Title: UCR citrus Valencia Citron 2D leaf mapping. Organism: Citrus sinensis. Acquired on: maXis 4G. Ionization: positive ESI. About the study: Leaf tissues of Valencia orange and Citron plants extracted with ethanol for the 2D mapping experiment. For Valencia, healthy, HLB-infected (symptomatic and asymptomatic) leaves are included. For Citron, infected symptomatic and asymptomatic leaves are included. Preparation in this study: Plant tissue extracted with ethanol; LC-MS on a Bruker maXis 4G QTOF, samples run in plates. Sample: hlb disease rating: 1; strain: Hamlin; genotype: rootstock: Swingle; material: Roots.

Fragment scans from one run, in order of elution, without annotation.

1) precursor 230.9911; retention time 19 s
# mz|rel. int.
127.0325|0.294
143.0872|0.349
159.0449|0.198
175.0386|0.556
176.0462|0.508
186.1071|1.000
188.0491|0.187
212.0137|0.270
229.0875|0.448
229.1626|0.345

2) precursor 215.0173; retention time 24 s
# mz|rel. int.
93.0711|0.069
143.9830|0.084
152.0346|0.098
154.0538|0.069
170.0419|0.089
177.9581|0.138
178.0508|0.072
196.9568|0.075
211.0258|0.164
215.0184|1.000

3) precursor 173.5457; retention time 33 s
# mz|rel. int.
106.9949|0.074
116.9844|0.063
125.0037|0.077
133.0173|0.060
142.9842|0.055
147.0151|0.060
150.0131|0.146
156.9716|0.093
161.0482|0.085
171.0410|1.000

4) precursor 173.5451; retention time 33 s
# mz|rel. int.
119.0205|0.102
132.0056|0.084
132.0279|0.105
143.0045|0.096
147.0435|0.138
150.0129|0.075
156.0092|0.078
162.0391|0.099
171.0078|0.099
171.0407|1.000

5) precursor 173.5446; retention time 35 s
# mz|rel. int.
124.0097|0.172
137.0292|0.108
150.0102|0.300
157.0473|0.118
160.0658|0.118
162.0117|0.125
162.0385|0.431
162.1140|0.118
168.8287|0.115
171.0414|1.000

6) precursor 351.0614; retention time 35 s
# mz|rel. int.
148.0773|0.451
160.0763|0.641
161.0128|0.465
185.0118|0.620
203.0242|0.810
263.0486|0.599
323.0680|0.732
341.0701|0.937
349.1396|0.972
351.0583|1.000

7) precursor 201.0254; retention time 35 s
# mz|rel. int.
85.0270|0.476
115.0080|0.372
133.0159|0.352
166.9640|0.343
167.0048|0.295
169.0329|0.314
171.0408|0.667
172.0441|0.305
176.9787|1.000
184.9523|0.305

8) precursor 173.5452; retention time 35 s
# mz|rel. int.
92.9390|0.122
128.0260|0.122
137.0282|0.120
148.0453|0.083
150.0117|0.112
161.0208|0.122
162.0401|0.157
162.0969|0.068
171.0426|1.000
171.2106|0.068

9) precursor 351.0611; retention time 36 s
# mz|rel. int.
143.0009|0.315
148.0753|0.428
160.0770|1.000
203.0273|0.875
221.0319|0.303
263.0449|0.265
305.0612|0.261
323.0636|0.311
349.1460|0.471
351.0598|0.537

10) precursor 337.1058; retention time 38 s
# mz|rel. int.
121.0396|0.095
150.0462|0.091
224.9384|0.111
235.9371|0.126
260.9728|0.162
284.9228|0.142
307.0723|0.150
308.0912|0.099
310.9263|0.099
337.1074|1.000

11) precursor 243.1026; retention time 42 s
# mz|rel. int.
152.9562|0.109
155.0845|0.173
171.0468|0.106
189.0521|0.199
191.0447|0.106
201.0563|0.276
203.1852|0.119
213.0631|0.167
229.0887|0.157
243.1043|1.000

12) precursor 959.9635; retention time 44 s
# mz|rel. int.
247.9306|0.083
256.9615|0.114
257.9330|0.099
322.9336|0.091
400.9343|0.083
750.2192|0.091
751.9453|0.095
754.8549|0.091
922.0021|0.564
959.9774|1.000

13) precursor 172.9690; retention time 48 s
# mz|rel. int.
84.9602|1.000
126.0009|0.127
133.9804|0.167
143.9946|0.270
149.9949|0.103
161.9996|0.088
171.0414|0.152

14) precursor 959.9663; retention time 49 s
# mz|rel. int.
299.9374|0.098
327.8342|0.102
391.9361|0.094
479.8057|0.102
702.8708|0.098
703.8664|0.086
789.9788|0.132
922.0119|0.556
958.0023|0.180
959.9679|1.000

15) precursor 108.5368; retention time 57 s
# mz|rel. int.
86.9998|0.237
96.0097|1.000

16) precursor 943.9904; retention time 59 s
# mz|rel. int.
447.0020|0.071
561.7610|0.068
665.8900|0.062
676.8370|0.074
700.7896|0.071
707.8442|0.065
723.7199|0.062
808.0616|0.101
834.7386|0.089
943.9828|1.000

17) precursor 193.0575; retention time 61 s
# mz|rel. int.
85.0278|0.971
111.0543|0.743
135.0358|0.514
145.9500|0.943
146.9586|0.743
147.0285|0.600
172.9459|0.714
184.9667|1.000
186.9342|0.771
188.9758|0.714

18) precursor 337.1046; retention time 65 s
# mz|rel. int.
127.0359|0.067
147.0155|0.078
163.1443|0.076
174.9374|0.078
292.0935|0.090
312.9367|0.102
314.9324|0.076
318.1378|0.076
319.8181|0.093
337.1030|1.000

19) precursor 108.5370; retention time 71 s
# mz|rel. int.
87.0032|0.705
95.0102|1.000
96.0087|0.568
100.0318|0.477

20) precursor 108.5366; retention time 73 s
# mz|rel. int.
87.0008|0.156
96.0088|0.220
98.4909|0.259
98.5126|1.000

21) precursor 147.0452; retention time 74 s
# mz|rel. int.
91.0519|0.032
97.0285|0.042
119.0504|0.112
129.9978|0.037
147.0458|1.000

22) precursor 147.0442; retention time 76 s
# mz|rel. int.
105.0350|0.062
113.0563|0.062
118.0663|0.250
118.9397|0.094
119.0417|0.071
123.0230|0.091
131.0681|0.094
133.0383|0.071
147.0456|1.000

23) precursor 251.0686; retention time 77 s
# mz|rel. int.
121.0300|0.106
143.0323|0.106
188.0657|0.221
211.9210|0.119
221.9933|0.153
229.0427|0.136
234.9482|0.443
240.0601|0.111
248.0599|0.217
251.0698|1.000

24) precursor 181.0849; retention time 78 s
# mz|rel. int.
106.0163|0.150
131.9727|0.075
136.0826|0.118
157.9828|0.173
159.9696|0.252
177.9816|0.071
181.0837|1.000

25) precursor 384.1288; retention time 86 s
# mz|rel. int.
146.0557|0.056
177.0542|0.218
207.0543|0.326
213.0517|0.070
215.1012|0.067
222.0774|1.000
223.0783|0.088
363.9824|0.056
369.1539|0.064
384.1299|0.859

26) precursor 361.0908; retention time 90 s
# mz|rel. int.
119.0887|0.063
125.0214|0.065
143.1255|0.060
147.0441|0.121
148.0504|0.079
149.0482|0.134
237.0253|0.093
280.0688|0.067
350.9978|0.069
361.0906|1.000

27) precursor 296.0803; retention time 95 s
# mz|rel. int.
143.0008|0.074
163.0396|1.000
219.0173|0.087
237.0270|0.140
255.0539|0.110
264.0609|0.196
273.0637|0.585
282.0700|0.070
285.0753|0.075
291.0384|0.079

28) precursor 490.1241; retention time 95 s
# mz|rel. int.
85.0290|0.103
163.0398|1.000
164.0443|0.114
179.0339|0.228
325.0936|0.566
326.0959|0.091
331.1049|0.076
341.0887|0.113
471.1455|0.073
490.1259|0.396

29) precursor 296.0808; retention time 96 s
# mz|rel. int.
105.0336|0.643
143.0023|0.145
147.0380|0.135
163.0388|1.000
218.9952|0.137
237.0335|0.179
246.0494|0.137
273.0629|0.966
285.0752|0.174
291.0396|0.347

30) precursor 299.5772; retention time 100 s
# mz|rel. int.
85.0270|0.103
193.0490|0.341
194.0572|0.123
219.0194|0.144
237.0320|0.275
279.0633|1.000
280.0606|0.218
288.0706|0.253
291.0135|0.107
297.0769|0.123

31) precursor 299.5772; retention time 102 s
# mz|rel. int.
193.0490|0.393
203.0246|0.097
212.1322|0.086
215.0441|0.148
216.9729|0.097
222.1312|0.099
237.0298|0.114
279.0633|1.000
288.0693|0.101
297.0812|0.122

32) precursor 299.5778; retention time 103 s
# mz|rel. int.
140.9627|0.130
175.0396|0.252
187.0765|0.115
193.0519|0.324
201.0133|0.108
239.9390|0.119
252.9753|0.130
269.0153|0.130
279.0633|1.000
292.1588|0.126

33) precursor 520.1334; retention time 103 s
# mz|rel. int.
177.0550|0.078
193.0507|1.000
194.0546|0.070
215.0342|0.145
259.0974|0.208
260.1005|0.074
331.1029|0.085
355.1004|0.221
501.1580|0.089
520.1313|0.208

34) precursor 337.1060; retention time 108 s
# mz|rel. int.
122.0266|0.037
147.0455|0.129
176.0703|0.211
177.0571|0.037
228.0747|0.037
278.9082|0.060
294.9280|0.071
301.0320|0.038
307.0569|0.039
337.1085|1.000

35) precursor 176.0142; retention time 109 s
# mz|rel. int.
124.9991|0.301
131.0889|0.262
132.0014|0.252
147.0423|0.243
149.0140|0.233
149.1105|0.233
150.0173|0.320
152.0386|0.398
158.0078|1.000
170.0392|0.214

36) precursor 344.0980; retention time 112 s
# mz|rel. int.
106.0682|0.090
111.0047|0.071
134.0607|1.000
135.0630|0.105
165.0587|0.083
191.0297|0.078
200.0126|0.066
334.1443|0.080
338.8792|0.083
344.0989|0.214

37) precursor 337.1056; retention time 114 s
# mz|rel. int.
121.0622|0.447
137.0615|0.421
266.9580|0.539
294.0796|0.513
294.9188|1.000
296.9130|0.382
298.8767|0.369
306.9126|0.395
314.9482|0.447
335.1665|0.382

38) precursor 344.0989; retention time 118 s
# mz|rel. int.
125.0601|0.136
134.0380|0.087
134.0609|1.000
135.0658|0.098
163.0742|0.094
164.0760|0.115
210.0408|0.146
313.1529|0.132
327.1565|0.150
344.0974|0.192

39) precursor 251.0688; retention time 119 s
# mz|rel. int.
93.0695|0.089
120.0822|0.411
138.0795|0.083
206.0227|0.081
206.0819|1.000
207.0821|0.070
219.0198|0.107
234.9399|0.081
235.0952|0.070
251.0698|0.562

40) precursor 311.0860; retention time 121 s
# mz|rel. int.
149.0131|0.103
189.0069|0.125
193.0504|1.000
194.0519|0.182
219.0156|0.185
237.0271|0.172
263.0693|0.098
279.0634|0.123
288.0671|0.623
291.0405|0.126

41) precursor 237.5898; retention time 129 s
# mz|rel. int.
127.0320|0.206
128.0378|0.028
175.0421|0.190
186.1064|0.270
187.0411|0.102
203.0718|1.000
204.0750|0.103
215.0713|0.028
230.0951|0.578
231.0984|0.053

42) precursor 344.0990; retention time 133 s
# mz|rel. int.
81.0309|0.025
106.0618|0.035
116.0508|0.032
119.0892|0.021
125.0600|0.033
134.0602|1.000
135.0626|0.105
301.9234|0.023
342.1473|0.026
344.0987|0.186

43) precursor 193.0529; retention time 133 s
# mz|rel. int.
132.9690|0.124
135.0440|0.144
145.9637|0.159
150.0052|0.214
152.0348|0.169
170.0391|0.259
172.0323|0.174
178.0231|0.259
183.0372|0.154
193.0507|1.000

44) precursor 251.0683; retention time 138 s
# mz|rel. int.
133.9696|0.089
183.0774|0.106
210.0461|0.113
218.0765|0.167
221.0453|0.099
223.9941|0.126
229.0960|0.147
234.9522|0.164
243.0984|0.116
251.0693|1.000

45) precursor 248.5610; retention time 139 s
# mz|rel. int.
121.1047|0.107
123.1164|0.094
151.0384|1.000
177.0071|0.120
221.0560|0.116
229.0908|0.101
236.1299|0.097
237.0531|0.255
238.0528|0.101
246.0589|0.289

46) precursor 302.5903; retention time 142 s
# mz|rel. int.
105.0316|1.000
149.0326|0.323
220.0470|0.318
224.1076|0.385
229.0842|0.307
237.0290|0.667
259.0944|0.625
263.0598|0.302
279.0399|0.812
290.0885|0.312

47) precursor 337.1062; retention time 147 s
# mz|rel. int.
159.0653|0.248
177.0084|0.098
201.1625|0.096
219.0142|0.100
229.0938|0.066
229.2449|0.064
293.1410|0.087
294.9198|0.166
315.0945|0.070
337.1089|1.000

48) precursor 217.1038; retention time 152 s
# mz|rel. int.
116.0512|0.075
121.0646|0.873
122.0680|0.106
134.0598|1.000
135.0620|0.127
152.0730|0.059
182.0523|0.068
184.0580|0.054
195.0529|0.070
217.1057|0.167

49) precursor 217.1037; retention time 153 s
# mz|rel. int.
103.0581|0.061
106.0684|0.062
116.0502|0.102
121.0654|1.000
122.0660|0.117
131.0875|0.068
134.0605|0.866
135.0642|0.112
161.0352|0.072
193.0556|0.082

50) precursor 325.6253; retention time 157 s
# mz|rel. int.
210.0950|0.402
237.0902|0.638
239.0725|0.409
241.0502|0.457
246.0842|0.543
271.0918|0.701
282.0981|1.000
285.1154|0.520
294.1031|0.409
297.1099|0.606

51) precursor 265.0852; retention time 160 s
# mz|rel. int.
125.0570|0.074
140.9923|0.074
179.9203|0.080
204.0743|0.078
209.0119|0.080
222.0793|0.082
231.0893|0.093
243.0885|0.106
263.0870|0.127
265.0865|1.000

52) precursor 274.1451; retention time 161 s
# mz|rel. int.
172.0780|0.230
216.9412|0.203
226.0876|0.270
229.0852|0.225
234.9498|1.000
252.9630|0.311
256.1314|0.158
257.1346|0.239
263.0872|0.266
274.1472|0.604

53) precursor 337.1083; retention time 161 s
# mz|rel. int.
162.9050|0.096
170.9712|0.108
182.0997|0.087
188.0627|0.122
213.0899|0.146
270.9489|0.102
294.9182|0.227
312.9257|0.099
314.9308|0.093
337.1086|1.000

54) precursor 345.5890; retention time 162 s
# mz|rel. int.
98.9776|0.226
105.0337|1.000
201.0056|0.221
219.0192|0.535
224.1150|0.615
226.9817|0.239
243.1707|0.226
279.0373|0.996
287.0080|0.261
340.0834|0.239

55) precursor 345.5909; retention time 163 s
# mz|rel. int.
105.0336|1.000
177.0067|0.236
211.8491|0.214
219.0146|0.262
224.1070|0.878
226.9871|0.336
237.0292|0.387
244.9995|0.347
279.0327|0.310
287.0080|0.483

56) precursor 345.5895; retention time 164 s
# mz|rel. int.
81.0308|0.640
99.0437|0.469
105.0324|1.000
158.0249|0.423
163.0772|0.423
224.1080|0.432
234.0405|0.559
243.1705|0.559
284.7739|0.414
329.0126|0.478

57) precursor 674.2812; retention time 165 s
# mz|rel. int.
121.0655|0.123
138.0917|0.147
203.0555|0.106
213.0928|1.000
214.1000|0.147
349.1447|0.095
357.1400|0.150
375.1455|0.250
550.0677|0.074
674.2783|0.846

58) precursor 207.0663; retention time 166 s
# mz|rel. int.
91.0537|0.073
119.0489|0.362
135.0422|0.043
145.0278|0.045
147.0446|0.552
175.0404|1.000
176.0429|0.102
178.0269|0.053
179.0705|0.068
207.0673|0.998

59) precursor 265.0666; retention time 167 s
# mz|rel. int.
147.0485|0.156
161.0133|0.285
175.0381|0.501
203.0256|0.237
207.0669|1.000
213.0415|0.153
221.0346|0.139
222.0488|0.268
256.0619|0.224
265.0684|0.302

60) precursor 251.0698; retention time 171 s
# mz|rel. int.
129.0550|0.054
175.1139|0.078
185.0417|0.111
207.0663|0.063
216.9664|0.063
229.0772|0.069
229.1143|0.099
234.9476|0.165
235.1366|0.093
251.0696|1.000

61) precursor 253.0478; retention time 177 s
# mz|rel. int.
144.0750|0.078
170.9702|0.072
195.0488|0.105
200.0740|0.075
207.0167|0.066
228.2131|0.096
230.9849|0.087
234.9501|0.177
237.0273|0.075
253.0497|1.000

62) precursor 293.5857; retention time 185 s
# mz|rel. int.
105.0363|0.741
173.0123|0.202
220.0198|0.189
224.1055|1.000
225.1095|0.364
237.0291|0.162
245.0838|0.197
251.0707|0.895
261.0205|0.268
269.0801|0.465

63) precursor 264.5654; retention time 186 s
# mz|rel. int.
98.9754|0.160
105.0341|1.000
149.0132|0.155
158.9949|0.411
177.0083|0.279
191.0254|0.175
219.0180|0.163
224.1072|0.365
225.1066|0.148
263.0076|0.282

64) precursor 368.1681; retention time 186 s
# mz|rel. int.
121.1016|0.330
133.1047|0.242
207.0666|0.247
211.1405|0.176
350.1513|0.608
350.6934|0.167
352.1562|0.256
359.1644|1.000
359.6653|0.317
368.1678|0.370

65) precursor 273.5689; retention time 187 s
# mz|rel. int.
105.0349|0.536
173.0002|0.190
174.9673|0.213
177.0046|0.228
224.1051|1.000
226.0842|0.232
229.0814|0.270
252.9633|0.265
254.0884|0.171
263.0171|0.431

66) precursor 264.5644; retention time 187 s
# mz|rel. int.
98.9736|0.154
105.0336|1.000
158.9988|0.281
177.0118|0.158
191.0221|0.294
201.0077|0.143
202.9787|0.147
224.1079|0.762
244.9948|0.149
263.0058|0.348

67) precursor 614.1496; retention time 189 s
# mz|rel. int.
130.0506|0.216
177.0350|0.419
189.0549|0.229
249.0388|0.608
273.0594|1.000
274.0612|0.178
289.0549|0.391
580.1384|0.301
596.1357|0.196
614.1468|0.602

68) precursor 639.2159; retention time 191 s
# mz|rel. int.
194.0933|0.190
195.1055|0.235
196.1121|0.164
226.0687|0.511
314.1281|0.304
445.2690|0.143
603.5252|0.153
621.2045|0.389
622.2245|0.209
639.2150|1.000

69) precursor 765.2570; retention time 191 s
# mz|rel. int.
421.2118|0.067
439.2181|0.116
457.2196|0.070
483.2058|0.138
484.2077|0.049
501.2145|0.112
701.2163|1.000
702.2145|0.255
703.2097|0.086
719.2325|0.117

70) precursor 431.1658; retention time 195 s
# mz|rel. int.
183.1131|1.000
184.1147|0.498
212.9235|0.133
214.0913|0.125
231.1047|0.129
296.1197|0.133
302.0615|0.133
323.0447|0.136
351.0370|0.140
381.1200|0.133

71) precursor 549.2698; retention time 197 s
# mz|rel. int.
131.0880|0.392
407.2221|0.548
425.2320|0.858
435.2122|0.470
453.2251|0.661
471.2380|1.000
472.2403|0.690
489.2433|0.974
490.2613|0.541
549.2759|0.828

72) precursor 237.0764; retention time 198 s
# mz|rel. int.
174.0342|0.148
176.0570|0.202
187.1045|0.138
191.0271|0.138
193.0515|0.212
203.0330|0.192
212.9617|0.143
213.9302|0.227
221.0419|0.232
237.0780|1.000

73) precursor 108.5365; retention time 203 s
# mz|rel. int.
76.9997|0.092
77.9987|0.083
86.0059|0.086
87.0038|1.000
95.0116|0.149
96.0110|0.622
98.0099|0.162
98.9842|0.076
99.0159|0.089
104.0154|0.168

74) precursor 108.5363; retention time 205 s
# mz|rel. int.
87.0046|0.361
96.0091|0.244
97.5175|0.120
98.5113|1.000
98.6246|0.049
98.6788|0.113
98.7480|0.049
106.5350|0.109

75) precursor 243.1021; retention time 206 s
# mz|rel. int.
131.0485|0.174
174.9919|0.148
189.0568|0.313
206.0295|0.242
218.0804|0.148
219.0012|0.131
221.0134|0.148
221.1566|0.153
228.0832|0.254
243.1046|1.000

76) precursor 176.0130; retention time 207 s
# mz|rel. int.
119.0827|0.762
149.0640|0.643
150.0123|1.000
151.9839|0.476
156.9650|0.548
158.9586|0.476
161.0326|0.595
161.1022|0.452
170.0453|0.929
176.0128|0.548

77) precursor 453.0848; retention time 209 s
# mz|rel. int.
175.0399|0.125
187.0389|0.121
203.0719|1.000
204.0769|0.103
229.0867|0.055
245.0820|0.437
246.0903|0.044
273.0649|0.032
288.0884|0.070
411.2208|0.042

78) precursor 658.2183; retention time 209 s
# mz|rel. int.
389.1620|0.134
467.1756|0.177
485.1853|0.608
486.1891|0.159
589.1987|0.265
590.2075|0.209
607.2030|0.125
617.1945|0.195
635.1996|1.000
636.2048|0.312

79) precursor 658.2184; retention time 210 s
# mz|rel. int.
311.1311|0.131
337.1033|0.163
467.1728|0.269
485.1899|0.608
563.2180|0.140
589.1993|0.271
607.2143|0.171
617.1780|0.148
635.2031|1.000
636.2083|0.231

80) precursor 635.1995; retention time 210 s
# mz|rel. int.
197.1335|0.273
262.1589|0.180
355.1153|0.223
407.2232|0.279
435.2125|0.223
453.2293|0.238
471.2322|1.000
557.2421|0.203
575.2455|0.380
576.2507|0.180

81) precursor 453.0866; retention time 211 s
# mz|rel. int.
187.0346|0.172
195.1073|0.160
203.0675|0.414
204.0764|0.180
245.0819|0.381
246.0822|0.197
273.0657|0.164
288.0887|1.000
289.0941|0.205
375.1257|0.160

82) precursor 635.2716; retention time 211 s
# mz|rel. int.
209.1309|0.260
229.0867|0.262
407.2188|0.460
425.2287|0.250
435.2189|0.260
453.2245|0.323
471.2345|1.000
472.2321|0.297
575.2602|0.321
635.2773|0.223

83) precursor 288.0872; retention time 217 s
# mz|rel. int.
217.0860|0.217
229.0947|0.202
242.0114|0.157
244.0187|0.150
257.0617|0.135
258.0389|0.154
266.0688|0.127
273.0663|0.614
274.0658|0.210
288.0901|1.000

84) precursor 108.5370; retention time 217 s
# mz|rel. int.
86.0090|1.000
87.0064|0.535
95.0089|0.273
96.0069|0.182

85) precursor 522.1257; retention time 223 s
# mz|rel. int.
231.0538|0.036
232.0584|0.021
256.1354|0.020
259.0507|0.024
274.0722|1.000
275.0765|0.139
522.1264|0.710

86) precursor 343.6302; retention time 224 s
# mz|rel. int.
98.9755|0.334
116.9858|0.354
229.1028|0.391
238.1092|0.411
250.1092|0.438
259.1116|1.000
263.0975|0.344
266.1146|0.258
272.0996|0.311
289.1219|0.378

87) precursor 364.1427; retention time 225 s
# mz|rel. int.
229.0997|0.779
238.1008|0.366
241.1020|0.467
250.1055|0.562
263.0965|1.000
271.1149|0.385
272.1004|0.782
280.1154|0.570
289.1224|0.475
302.1063|0.377

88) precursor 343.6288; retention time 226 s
# mz|rel. int.
98.9801|0.474
116.9862|0.822
177.0091|0.506
238.1064|0.710
249.1007|0.526
250.1076|1.000
263.0909|0.513
272.0972|0.684
280.1131|0.684
289.1178|0.645

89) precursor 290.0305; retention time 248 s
# mz|rel. int.
126.0289|0.058
251.0685|0.116
257.0842|0.057
266.0766|0.068
269.0852|0.071
270.0225|0.306
273.0671|0.104
288.0363|0.188
288.0878|0.078
290.0331|1.000

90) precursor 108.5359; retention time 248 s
# mz|rel. int.
77.9980|0.088
86.0090|0.203
87.0041|1.000
96.0094|0.728
97.0109|0.066
105.0221|0.072

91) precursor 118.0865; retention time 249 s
# mz|rel. int.
100.0211|0.128
118.0869|1.000

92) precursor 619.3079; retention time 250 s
# mz|rel. int.
131.0483|0.119
213.1005|0.086
259.0942|0.076
264.1415|0.093
282.1499|0.073
337.0868|0.073
446.8676|0.078
499.2718|0.121
559.2905|0.291
619.3096|1.000

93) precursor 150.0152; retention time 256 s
# mz|rel. int.
84.9579|0.125
99.0032|0.070
105.0340|0.144
106.0242|0.086
128.0167|0.125
130.9057|0.058
132.0056|0.082
136.9931|0.097
146.0258|0.074
150.0149|1.000

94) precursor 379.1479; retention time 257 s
# mz|rel. int.
98.9758|0.216
158.9956|0.213
177.0093|0.515
195.0168|0.165
285.1247|0.165
307.1223|0.386
316.1286|0.745
325.1331|0.308
338.1240|0.209
347.1276|1.000

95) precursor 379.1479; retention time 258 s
# mz|rel. int.
158.9960|0.447
161.1004|0.225
177.0077|0.375
195.0187|0.197
235.1033|0.167
307.1210|1.000
316.1215|0.367
325.1320|0.392
325.2107|0.167
347.1233|0.707

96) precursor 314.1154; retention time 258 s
# mz|rel. int.
145.1078|0.124
149.0604|1.000
209.0858|0.106
228.1138|0.106
230.0983|0.112
238.0917|0.143
268.9466|0.112
273.0792|0.124
290.9828|0.130
291.1031|0.168

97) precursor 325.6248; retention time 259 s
# mz|rel. int.
215.0866|0.546
216.0925|0.611
229.0793|0.704
239.0748|0.629
243.0800|0.546
271.0952|0.611
272.1124|0.546
285.1123|1.000
291.1021|0.556
297.1093|0.528

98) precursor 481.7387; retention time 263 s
# mz|rel. int.
251.0718|0.203
258.1104|0.057
324.8768|0.041
365.2564|0.043
386.0688|0.040
412.1986|0.043
452.2007|0.045
472.7356|0.144
473.7342|0.054
481.7386|1.000

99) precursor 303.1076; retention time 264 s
# mz|rel. int.
181.0896|0.244
196.1157|0.198
226.1213|0.286
241.0741|0.554
266.1563|0.280
269.0698|0.325
272.0520|0.209
287.0819|1.000
288.0847|0.222
303.1097|0.475

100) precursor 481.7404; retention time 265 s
# mz|rel. int.
251.0698|0.591
269.0806|0.211
331.0935|0.176
350.1302|0.141
458.7231|0.134
459.1653|0.253
466.7258|0.222
472.7292|0.225
473.2367|0.187
481.7372|1.000
